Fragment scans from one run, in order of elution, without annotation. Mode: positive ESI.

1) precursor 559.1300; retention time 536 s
mz,intensity
223.0623,9
224.0628,5
225.0435,8
225.0571,7
226.0478,4
283.0494,3
285.0100,4
286.0084,4
287.0066,8
299.0608,7
300.0602,4
301.0595,10
355.0698,6
356.0687,6
357.0677,20
358.0670,6
373.0946,4
559.1311,100

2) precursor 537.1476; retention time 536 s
mz,intensity
207.0300,10
223.0632,51
224.0663,12
225.0416,30
266.9992,17
281.0497,17
285.0076,53
286.0104,15
287.0034,6
299.0607,44
300.0617,10
301.0589,7
355.0693,100
356.0676,38
357.0695,20
359.0270,9
371.1032,20
372.0971,8

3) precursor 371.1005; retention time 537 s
mz,intensity
73.0462,16
149.0427,12
151.0227,10
167.0556,17
265.0223,10
266.9987,60
267.9980,11
268.9765,25
269.9749,11
281.0515,24
283.0305,16
285.0090,100
286.0075,29
287.0098,16
299.0589,60
300.0600,13
301.0564,9
355.0747,9

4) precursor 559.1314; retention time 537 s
mz,intensity
223.0635,10
224.0604,3
225.0556,8
227.0390,5
281.0490,3
282.0508,2
283.0474,4
285.0094,3
287.0077,6
299.0589,5
300.0645,4
301.0592,10
355.0692,4
356.0704,6
357.0676,14
358.0661,4
373.1005,3
559.1312,100

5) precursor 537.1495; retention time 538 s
mz,intensity
73.0454,8
223.0622,73
224.0639,9
225.0432,33
226.0606,8
266.9975,21
267.9953,10
281.0507,27
285.0063,71
286.0069,16
299.0621,51
300.0586,17
301.0637,9
355.0683,100
356.0710,35
357.0659,15
371.1021,18
372.1047,8

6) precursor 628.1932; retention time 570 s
mz,intensity
73.0455,10
223.0620,53
224.0601,10
225.0409,20
266.9966,16
281.0507,18
285.0072,32
286.0087,9
297.0793,8
299.0616,48
300.0613,12
341.0160,12
355.0688,100
356.0693,31
357.0673,26
359.0287,24
371.0976,26
429.0878,7

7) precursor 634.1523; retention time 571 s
mz,intensity
223.0627,9
224.0615,4
225.0595,6
227.0381,4
286.0087,4
287.0099,6
299.0585,6
300.0597,8
301.0589,6
302.0620,4
355.0703,7
356.0724,9
357.0670,15
358.0688,10
359.0590,4
362.0249,4
373.0976,4
634.1509,100

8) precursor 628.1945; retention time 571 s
mz,intensity
73.0457,8
223.0621,57
224.0626,9
225.0417,27
266.9979,13
281.0502,18
285.0089,40
286.0088,11
299.0608,51
300.0619,13
341.0167,8
355.0694,100
356.0703,34
357.0664,19
359.0279,22
371.1009,20
372.1005,8
429.0893,9

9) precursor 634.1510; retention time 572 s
mz,intensity
223.0615,8
224.0615,5
225.0567,9
285.0061,4
287.0061,6
288.0070,3
299.0645,5
300.0638,6
301.0577,9
302.0595,3
355.0700,4
356.0696,10
357.0670,16
358.0692,16
359.0650,6
361.0255,6
373.0985,4
634.1506,100

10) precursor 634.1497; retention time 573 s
mz,intensity
223.0649,12
225.0591,13
226.0394,8
285.0078,6
287.0055,15
288.0026,7
299.0572,6
300.0613,6
301.0563,12
302.0553,7
355.0698,6
356.0717,9
357.0666,19
358.0657,20
359.0740,6
361.0237,8
373.1021,6
634.1489,100

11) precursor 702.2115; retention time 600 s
mz,intensity
223.0622,39
224.0632,9
225.0420,18
281.0493,13
285.0086,24
297.0816,10
299.0615,40
300.0604,14
341.0162,14
355.0689,100
356.0681,34
357.0662,21
359.0274,40
360.0279,11
371.1000,30
372.1000,10
429.0876,24
430.0896,10

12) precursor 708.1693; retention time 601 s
mz,intensity
223.0610,6
224.0629,6
225.0602,6
287.0062,4
299.0606,6
301.0555,6
355.0655,7
356.0681,9
357.0643,11
358.0702,10
359.0300,4
360.0280,4
361.0261,5
362.0232,5
373.0948,4
431.0798,4
432.0900,5
708.1686,100

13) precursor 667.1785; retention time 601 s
mz,intensity
147.0626,14
149.0422,24
167.0531,13
221.0858,19
225.0425,24
239.0937,25
281.0481,10
285.0073,15
299.0625,17
341.0155,39
342.0162,21
355.0702,39
356.0656,16
359.0278,100
360.0266,25
361.0255,11
429.0882,36
430.0874,14

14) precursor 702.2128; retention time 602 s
mz,intensity
149.0437,12
223.0619,52
224.0621,11
225.0418,18
266.9954,10
281.0503,17
285.0081,30
297.0814,10
299.0607,57
300.0609,15
341.0144,11
355.0695,100
356.0705,34
357.0663,21
359.0277,45
360.0277,12
371.1013,28
429.0871,22

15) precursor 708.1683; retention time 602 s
mz,intensity
223.0621,6
224.0630,3
225.0567,5
286.0094,5
287.0052,5
299.0628,5
301.0600,4
355.0688,9
356.0698,11
357.0671,19
358.0669,7
360.0279,3
361.0251,8
362.0226,4
372.0999,4
373.0964,5
374.0939,4
708.1694,100

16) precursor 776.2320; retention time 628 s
mz,intensity
223.0618,40
224.0624,11
225.0398,10
281.0507,20
285.0069,19
297.0821,12
299.0616,46
300.0626,13
341.0176,14
355.0686,100
356.0693,38
357.0682,21
359.0278,44
360.0265,14
371.1017,40
372.1006,15
429.0878,28
430.0922,12

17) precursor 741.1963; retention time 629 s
mz,intensity
147.0633,12
149.0428,29
167.0546,24
221.0823,19
225.0401,21
239.0939,32
281.0500,47
299.0609,100
300.0589,22
301.0581,13
341.0175,14
344.9750,18
355.0685,27
359.0283,57
360.0290,15
415.0362,29
416.0400,13
429.0880,14

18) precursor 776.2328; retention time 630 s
mz,intensity
223.0621,34
225.0413,12
266.9982,9
281.0504,18
285.0084,23
297.0815,11
299.0603,50
300.0617,12
341.0178,12
355.0693,100
356.0696,36
357.0670,18
359.0274,35
360.0275,10
371.1011,29
372.1023,12
429.0881,22
430.0877,9

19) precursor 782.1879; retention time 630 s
mz,intensity
184.0722,18
223.0634,7
285.0065,6
299.0599,13
300.0659,7
301.0599,9
355.0696,12
356.0702,16
357.0670,17
358.0662,14
359.0292,5
359.0585,5
360.0239,5
361.0280,9
373.0987,6
374.1018,5
431.0886,5
782.1889,100

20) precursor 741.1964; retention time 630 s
mz,intensity
147.0659,15
149.0437,41
167.0551,37
221.0824,25
225.0437,28
239.0941,27
281.0512,43
283.0457,13
285.0075,13
299.0602,100
300.0635,29
301.0586,14
341.0176,26
355.0701,30
359.0270,61
360.0296,19
361.0271,17
415.0353,31

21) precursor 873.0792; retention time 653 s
mz,intensity
475.2913,5
533.3268,8
534.3325,5
591.3714,7
649.4191,7
707.4561,7
765.4960,7
870.6040,7
873.0783,100

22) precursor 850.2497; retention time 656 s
mz,intensity
223.0616,25
281.0495,11
285.0089,17
297.0816,10
299.0612,35
300.0609,9
341.0159,11
355.0693,100
356.0695,36
357.0663,22
359.0273,34
360.0277,9
371.1006,38
372.1011,15
373.0948,11
429.0885,23
430.0876,9
445.1211,11

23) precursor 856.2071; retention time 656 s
mz,intensity
223.0625,18
224.0629,9
285.0091,9
299.0611,21
301.0584,12
355.0682,47
356.0703,36
357.0677,53
358.0713,17
359.0283,15
361.0268,18
371.1009,15
372.1017,13
373.0965,21
430.0885,11
431.0864,11
853.7274,11
856.2075,100

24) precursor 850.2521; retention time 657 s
mz,intensity
223.0636,22
281.0479,13
285.0071,16
297.0792,8
299.0616,31
300.0627,8
301.0576,8
341.0174,9
355.0685,100
356.0710,33
357.0661,18
359.0284,27
360.0280,9
371.0972,31
372.0982,13
429.0886,22
430.0858,9
445.1202,9

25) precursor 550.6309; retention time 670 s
mz,intensity
550.6316,100

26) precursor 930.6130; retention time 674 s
mz,intensity
115.0715,4
200.1229,6
206.1393,3
417.2456,7
475.2880,6
533.3301,4
591.3725,4
592.3738,5
649.4175,5
707.4532,6
765.4935,3
824.5540,4
926.7966,5
927.7940,4
928.1358,4
928.6390,3
930.6194,100

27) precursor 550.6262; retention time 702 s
mz,intensity
550.5510,5
550.6287,100

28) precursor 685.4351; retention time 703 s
mz,intensity
683.4262,3
685.4352,100

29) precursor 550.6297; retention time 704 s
mz,intensity
298.3459,5
550.6288,100

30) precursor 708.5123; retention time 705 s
mz,intensity
439.2023,7
440.1965,5
495.2669,65
496.2691,19
497.2643,5
551.3282,70
552.3279,25
553.3299,10
607.3906,100
608.3927,48
609.3999,5
663.4547,72
664.4540,39
665.4623,13
705.4570,5

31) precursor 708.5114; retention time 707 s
mz,intensity
439.1999,14
440.2054,5
495.2678,63
496.2664,20
551.2662,5
551.3285,99
552.3302,33
553.3406,5
607.3910,100
608.3932,40
609.3836,7
663.4542,70
664.4545,34
665.4608,8

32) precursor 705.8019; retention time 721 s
mz,intensity
690.1348,10
690.4658,8
705.7980,100

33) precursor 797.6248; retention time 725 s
mz,intensity
195.0940,9
517.3792,6
794.5688,13
794.8733,7
795.5218,5
797.6248,100

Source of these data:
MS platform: maXis
Run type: blank
Method: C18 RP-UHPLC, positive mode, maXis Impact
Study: GFOP - Food - Plate23 candy complex
Keywords: Global FoodOmics, GFOP, food, candy, complex foods, metabolome
